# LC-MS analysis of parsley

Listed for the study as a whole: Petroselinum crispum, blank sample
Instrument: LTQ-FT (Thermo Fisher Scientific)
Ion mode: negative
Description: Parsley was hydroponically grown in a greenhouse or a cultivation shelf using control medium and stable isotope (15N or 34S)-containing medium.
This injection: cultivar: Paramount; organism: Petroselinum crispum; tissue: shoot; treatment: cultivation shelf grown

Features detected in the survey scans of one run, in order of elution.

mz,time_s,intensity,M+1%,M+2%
633.1822,3033,2.1e4,-,-
1041.3476,3035,1.0e5,51,20
1129.4942,3035,4.0e4,56,30
929.4610,3035,3.1e4,-,-
569.1877,3037,5.9e4,24,-
1153.3641,3037,2.5e4,67,-
690.9598,3037,2.2e4,-,-
691.1873,3039,4.9e4,35,-
1183.3742,3039,4.5e4,56,-
511.1458,3039,3.0e4,-,-
479.2137,3039,2.7e4,-,-
1253.2862,3039,2.5e4,60,-
1283.2962,3041,3.3e4,57,41
614.1791,3041,2.2e4,-,-
299.0561,3043,1.1e5,14,-
605.3181,3043,4.7e4,33,-
577.2141,3045,8.6e4,31,-
647.2718,3045,3.8e4,42,-
467.1560,3045,2.5e4,-,-
835.2305,3045,2.3e4,41,-
639.2294,3048,6.8e4,28,-
761.2297,3048,4.1e4,38,-
553.2503,3050,3.8e4,29,-
651.1553,3050,2.8e4,-,-
691.2613,3052,3.2e4,37,-
421.2079,3052,3.1e4,25,-
816.1995,3054,3.7e4,39,-
967.3109,3054,3.1e4,57,-
1223.3861,3056,1.2e5,80,28
547.2033,3058,5.2e4,24,-
1029.3476,3058,3.9e4,52,13
1139.3123,3061,1.0e5,60,17
1021.2638,3061,3.6e4,-,-
699.2502,3061,3.5e4,29,-
593.2085,3061,3.3e4,30,-
1095.1859,3061,2.8e4,-,-
1111.2573,3061,2.2e4,56,-
1227.2704,3063,3.4e4,73,31
593.1511,3065,2.8e4,33,-
547.0981,3065,2.3e4,-,-
989.2582,3067,4.9e4,49,-
839.3923,3067,4.9e4,47,-
695.2552,3067,3.9e4,36,-
897.2681,3067,2.4e4,38,-
1022.2670,3067,2.2e4,-,-
777.1881,3069,9.1e4,40,7
971.3420,3069,8.1e4,49,17
1005.2529,3069,2.7e4,47,-
397.1503,3071,2.5e4,22,-
599.1981,3073,1.1e5,33,5
423.2235,3073,9.4e4,21,-
413.1453,3073,5.5e4,18,-
865.3716,3073,5.4e4,43,-
443.1560,3073,3.4e4,22,-
881.3665,3073,2.5e4,37,-
849.2467,3075,3.4e4,37,-
719.2915,3075,3.2e4,40,-
1073.3736,3075,2.7e4,51,-
486.2193,3075,2.4e4,-,-
689.3020,3077,5.1e4,31,8
993.2891,3077,3.7e4,51,-
539.2345,3079,6.9e4,27,-
565.3231,3079,2.5e4,-,-
805.3304,3081,6.1e4,42,12
767.3708,3081,3.1e4,-,-
929.4602,3081,2.7e4,58,-
549.1251,3081,2.6e4,-,-
889.3708,3081,2.5e4,36,-
905.3665,3081,2.2e4,44,-
995.3408,3083,5.9e4,51,13
605.3181,3083,3.9e4,-,-
448.2270,3085,4.8e4,-,-
1098.3764,3085,3.8e4,31,-
615.2657,3085,3.3e4,28,-
765.1879,3089,2.9e4,40,-
675.1739,3091,2.3e4,68,-
510.2191,3093,7.8e4,22,-
1097.3733,3093,6.4e4,-,-
941.4607,3093,5.7e4,44,15
577.2868,3093,3.2e4,-,-
483.2005,3096,2.8e4,-,-
979.3104,3098,3.3e4,54,-
635.2556,3098,3.2e4,32,-
1101.2729,3098,2.7e4,75,-
751.2107,3098,2.2e4,-,-
681.3697,3098,2.2e4,-,-
1197.4265,3099,5.4e4,44,-
881.3661,3101,5.6e4,49,-
1354.0160,3101,2.8e4,-,-
1348.9421,3101,2.7e4,-,-
502.5037,3101,2.7e4,-,-
553.1906,3101,2.5e4,-,-
1001.4459,3101,2.5e4,-,-
964.8353,3103,7.5e4,-,-
1071.4312,3103,7.2e4,47,29
962.2571,3103,6.8e4,-,-
967.4270,3103,5.6e4,-,-
1103.3842,3103,5.6e4,-,-
614.1645,3103,5.4e4,-,-
959.6931,3103,5.0e4,-,-
690.9372,3103,5.0e4,-,-
552.7527,3103,4.6e4,-,-
847.4549,3103,4.4e4,-,-
469.2120,3103,3.4e4,-,-
615.7940,3103,3.4e4,-,-
789.6389,3103,3.0e4,-,-
671.9712,3103,2.9e4,-,-
966.1297,3103,2.8e4,-,-
480.4953,3103,2.5e4,-,-
692.1556,3103,2.5e4,-,-
674.4881,3103,2.4e4,-,-
1107.5347,3103,2.3e4,-,-
482.4265,3103,2.3e4,-,-
368.5046,3103,2.3e4,-,-
905.4590,3103,2.1e4,-,-
843.1051,3105,9.2e4,-,-
519.2144,3105,8.6e4,23,-
517.7215,3105,7.8e4,-,-
562.0761,3105,7.7e4,-,-
614.7428,3105,7.5e4,-,-
562.9548,3105,6.9e4,-,-
612.6512,3105,6.6e4,-,-
291.1816,3105,6.3e4,15,-
747.0975,3105,6.1e4,-,-
677.0247,3105,5.8e4,-,-
748.6504,3105,5.7e4,-,-
705.2036,3105,5.6e4,31,-
883.4317,3105,5.3e4,-,-
561.2003,3105,5.1e4,-,-
560.3271,3105,4.8e4,-,-
675.7540,3105,4.6e4,-,-
518.4668,3105,4.6e4,-,-
610.5737,3105,4.3e4,-,-
673.2277,3105,4.2e4,-,-
543.1719,3105,3.9e4,-,-
1381.8377,3105,3.9e4,-,-
839.1758,3105,3.7e4,-,-
909.4710,3105,3.6e4,48,-
507.2084,3105,3.4e4,-,-
527.2346,3105,3.4e4,-,-
483.7224,3105,3.4e4,-,-
837.3765,3105,3.4e4,-,-
518.8404,3105,3.2e4,-,-
479.8552,3105,3.1e4,-,-
941.3294,3105,3.0e4,42,-
482.1034,3105,2.9e4,-,-
851.3924,3105,2.8e4,-,-
1343.9081,3105,2.8e4,-,-
562.5152,3105,2.6e4,-,-
560.7633,3105,2.6e4,-,-
559.4566,3105,2.6e4,-,-
480.1752,3105,2.5e4,-,-
517.3497,3105,2.5e4,-,-
692.1531,3105,2.4e4,-,-
519.5889,3105,2.4e4,74,-
513.2554,3105,2.3e4,-,-
520.7158,3105,2.3e4,-,-
516.2373,3105,2.2e4,-,-
840.1551,3105,2.2e4,-,-
749.4297,3105,2.1e4,-,-
469.2179,3107,8.6e4,17,-
865.3713,3107,7.2e4,41,-
516.9783,3107,6.2e4,-,-
1124.1284,3107,5.5e4,-,-
563.8362,3107,4.7e4,-,-
1127.6484,3107,4.5e4,-,-
614.1735,3107,4.5e4,-,-
1122.3764,3107,4.3e4,-,-
481.1373,3107,4.2e4,-,-
846.0765,3107,3.8e4,-,-
847.0716,3107,3.5e4,-,-
483.0736,3107,3.4e4,-,-
751.7759,3107,2.4e4,-,-
423.2137,3107,2.4e4,-,-
450.5067,3107,2.3e4,-,-
900.3666,3107,2.2e4,52,-
1153.2693,3107,2.2e4,-,-
1129.4169,3107,2.2e4,-,-
1120.6307,3109,5.5e4,-,-
291.1812,3109,4.9e4,20,-
690.9485,3109,4.2e4,-,-
1125.8854,3109,3.7e4,-,-
613.6952,3109,3.6e4,101,-
552.7600,3109,3.1e4,-,-
614.1854,3109,3.0e4,-,-
511.2398,3109,2.7e4,-,-
1104.3867,3109,2.7e4,-,-
845.0838,3109,2.4e4,-,-
518.0939,3109,2.3e4,-,-
561.6379,3109,2.3e4,-,-
907.2882,3109,2.3e4,-,-
711.3273,3109,2.1e4,-,-
691.1512,3111,6.8e4,-,-
1137.5746,3111,3.7e4,113,-
552.7802,3111,3.1e4,-,-
614.2173,3111,2.1e4,-,-
1043.2322,3114,5.8e4,51,-
690.9724,3114,3.6e4,-,-
1143.4532,3116,5.8e4,46,17
933.4710,3116,2.5e4,54,-
789.2824,3117,4.9e4,38,-
697.2710,3117,3.6e4,28,-
1159.4695,3117,3.3e4,77,-
690.9569,3117,2.4e4,-,-
1027.4611,3119,8.3e4,55,14
845.3817,3119,5.5e4,40,-
851.3561,3119,5.3e4,45,-
961.2415,3119,3.5e4,-,-
995.3044,3119,2.5e4,47,-
1097.3737,3121,3.1e4,71,-
1167.4527,3121,2.7e4,54,-
510.2192,3123,4.7e4,21,-
875.3556,3124,4.4e4,35,-
1141.4009,3124,3.2e4,61,19
953.2570,3124,2.1e4,39,-
557.1876,3126,2.8e4,33,-
649.1770,3128,6.6e4,37,-
383.1347,3128,5.6e4,21,-
991.2523,3130,2.9e4,65,-
573.2555,3130,2.4e4,29,-
603.1355,3132,3.5e4,65,-
1207.2806,3132,2.9e4,59,21
699.2497,3134,4.4e4,37,-
591.3384,3134,2.1e4,31,-
709.1619,3138,2.9e4,38,-
413.1453,3138,2.7e4,28,-
625.2711,3141,5.2e4,29,-
527.2435,3141,3.3e4,21,-
687.2862,3141,3.2e4,28,-
781.1985,3143,4.9e4,41,14
481.2291,3145,7.3e4,25,-
685.3801,3145,2.9e4,39,-
577.2868,3147,3.0e4,28,-
567.2295,3150,3.8e4,30,-
577.2306,3150,3.8e4,36,-
471.1296,3150,2.5e4,23,-
617.2813,3150,2.2e4,-,-
855.1992,3154,2.3e4,38,-
779.2037,3157,6.4e4,35,-
751.1877,3157,4.3e4,38,-
919.2884,3157,2.7e4,53,-
495.2445,3164,2.1e4,-,-
781.2197,3166,4.4e4,36,16
635.1617,3166,3.6e4,32,-
681.1669,3166,3.2e4,24,-
625.2348,3168,3.8e4,29,-
749.2295,3170,6.3e4,40,-
447.2237,3170,5.7e4,21,-
718.1745,3170,5.1e4,64,-
781.1980,3173,3.0e4,44,-
510.2191,3173,2.6e4,17,-
487.1246,3175,2.3e4,-,-
613.2501,3177,4.2e4,35,-
863.3346,3179,3.0e4,52,-
605.3180,3179,2.3e4,30,-
775.3027,3181,8.6e4,37,9
701.2656,3184,2.9e4,32,-
855.1993,3184,2.8e4,39,-
719.2187,3184,2.7e4,36,-
849.2465,3188,4.1e4,44,12
631.2241,3191,9.3e4,31,5
567.2294,3191,4.1e4,27,-
583.1668,3191,3.0e4,30,-
541.2501,3193,9.0e4,30,-
993.3617,3193,4.1e4,59,13
535.2395,3193,3.5e4,30,-
579.2295,3193,3.2e4,26,-
771.3805,3193,2.3e4,42,-
645.2562,3195,4.2e4,33,-
507.1508,3197,2.3e4,28,-
589.1561,3199,4.2e4,32,-
495.2446,3199,3.5e4,25,-
509.1663,3199,2.9e4,-,-
423.2234,3201,8.7e4,17,-
471.1296,3201,5.3e4,-,-
486.2193,3201,2.3e4,29,-
536.2037,3201,2.2e4,26,-
589.3228,3201,2.2e4,29,-
631.1666,3203,4.1e4,34,9
1041.2895,3205,2.4e4,53,-
685.3800,3207,3.3e4,46,-
481.2291,3209,4.7e4,22,-
623.1978,3209,2.9e4,-,-
613.2499,3211,7.9e4,31,6
529.1352,3211,3.7e4,35,-
719.2190,3214,2.5e4,36,-
991.3459,3216,2.6e4,47,-
815.2763,3218,4.9e4,41,10
637.2712,3218,2.4e4,32,-
803.2039,3223,1.1e5,38,-
631.2242,3223,3.9e4,31,-
863.3342,3225,6.8e4,45,13
877.2770,3225,6.2e4,45,16
795.1779,3225,4.6e4,36,-
437.2392,3228,4.8e4,21,-
813.2243,3230,2.8e4,40,-
653.1506,3232,1.2e5,32,8
579.2295,3234,8.5e4,26,-
617.2614,3234,4.9e4,37,-
688.1822,3234,2.9e4,52,-
599.2712,3234,2.4e4,23,-
805.7201,3236,4.2e4,-,-
733.2349,3236,2.4e4,47,-
659.2724,3240,2.6e4,35,-
679.1879,3242,2.9e4,33,-
495.2447,3242,2.7e4,29,-
633.1827,3242,2.4e4,29,-
651.3227,3247,4.8e4,33,-
771.3808,3247,2.8e4,48,-
993.3616,3249,7.8e4,41,18
1033.3205,3251,2.3e4,55,-
577.2867,3254,6.8e4,27,-
509.2239,3254,6.1e4,24,-
517.1927,3254,5.7e4,25,5
481.2291,3256,4.2e4,22,-
471.1871,3256,2.5e4,28,-
551.3439,3258,3.1e4,29,-
1095.3937,3260,2.2e4,58,22
669.1461,3267,3.3e4,35,-
1095.2789,3267,2.3e4,64,16
1021.3196,3271,8.4e4,51,17
1025.2936,3271,4.7e4,51,15
575.2711,3271,3.4e4,28,-
551.2135,3271,2.8e4,33,-
807.2373,3274,3.2e4,49,-
683.1611,3276,2.7e4,39,-
371.1247,3276,2.4e4,30,-
1199.3478,3280,2.5e4,72,24
709.2713,3282,2.4e4,33,-
597.2552,3284,7.1e4,31,6
500.2350,3284,6.6e4,19,-
909.3771,3284,3.9e4,50,18
473.2158,3284,2.3e4,20,37
1087.3884,3284,2.1e4,52,23
673.2513,3286,3.6e4,43,-
617.2614,3293,4.9e4,36,-
572.2561,3295,5.1e4,20,-
509.2604,3297,9.6e4,23,-
1125.4415,3299,4.0e4,52,17
1081.4151,3301,2.7e4,-,-
1053.4216,3301,2.6e4,64,-
1003.2531,3303,5.6e4,56,18
557.1141,3303,2.6e4,-,-
690.9640,3303,2.2e4,-,-
617.1782,3305,5.8e4,20,-
957.3052,3305,4.5e4,48,13
852.2766,3305,3.3e4,39,-
731.1834,3305,3.2e4,70,-
945.2142,3305,2.2e4,63,-
691.1519,3307,3.1e4,-,-
1120.6266,3307,2.9e4,-,-
1257.3927,3307,2.7e4,58,-
1089.4217,3309,8.8e4,52,16
836.1996,3309,6.3e4,92,-
469.1507,3309,3.1e4,-,-
659.2560,3309,2.5e4,-,-
111.4277,3309,2.2e4,-,-
1115.7708,3312,2.6e4,47,-
558.1224,3312,2.5e4,-,-
614.1824,3312,2.4e4,16,-
552.7728,3314,2.1e4,-,-
745.2356,3316,8.7e4,31,-
557.1394,3316,3.0e4,-,-
560.1485,3316,2.5e4,-,-
1207.2804,3318,3.6e4,58,27
557.1433,3318,2.4e4,-,-
580.2336,3318,2.3e4,-,-
953.2737,3320,2.7e4,62,-
1007.3781,3322,5.3e4,58,16
495.2450,3322,5.2e4,27,-
829.2205,3322,4.8e4,49,-
657.0554,3322,2.2e4,-,-
591.3386,3323,3.0e4,46,-
614.1721,3326,2.1e4,-,-
437.2393,3327,1.0e5,23,-
909.3778,3327,4.5e4,45,-
943.2677,3327,3.5e4,57,19
1139.3275,3327,2.6e4,46,-
837.2468,3329,3.4e4,50,14
659.2720,3336,3.8e4,38,-
509.2604,3338,5.3e4,24,-
572.2561,3338,2.6e4,-,-
819.2353,3341,8.4e4,40,9
1201.3642,3342,4.6e4,62,22
909.4346,3342,3.4e4,48,-
629.2613,3344,1.2e5,38,7
837.4130,3344,2.4e4,47,-
401.1818,3346,9.4e4,17,-
799.3402,3346,7.7e4,40,-
355.1763,3346,6.3e4,16,-
399.1661,3346,4.4e4,23,-
979.3471,3346,3.2e4,50,-
1245.4415,3349,6.7e4,72,26
653.1277,3351,2.4e4,-,-
715.0970,3351,2.2e4,-,-
1265.3214,3353,5.1e4,68,-
1285.2681,3353,3.7e4,76,38
1269.3055,3353,3.1e4,72,-
616.1486,3353,2.6e4,-,-
923.2638,3355,7.2e4,97,-
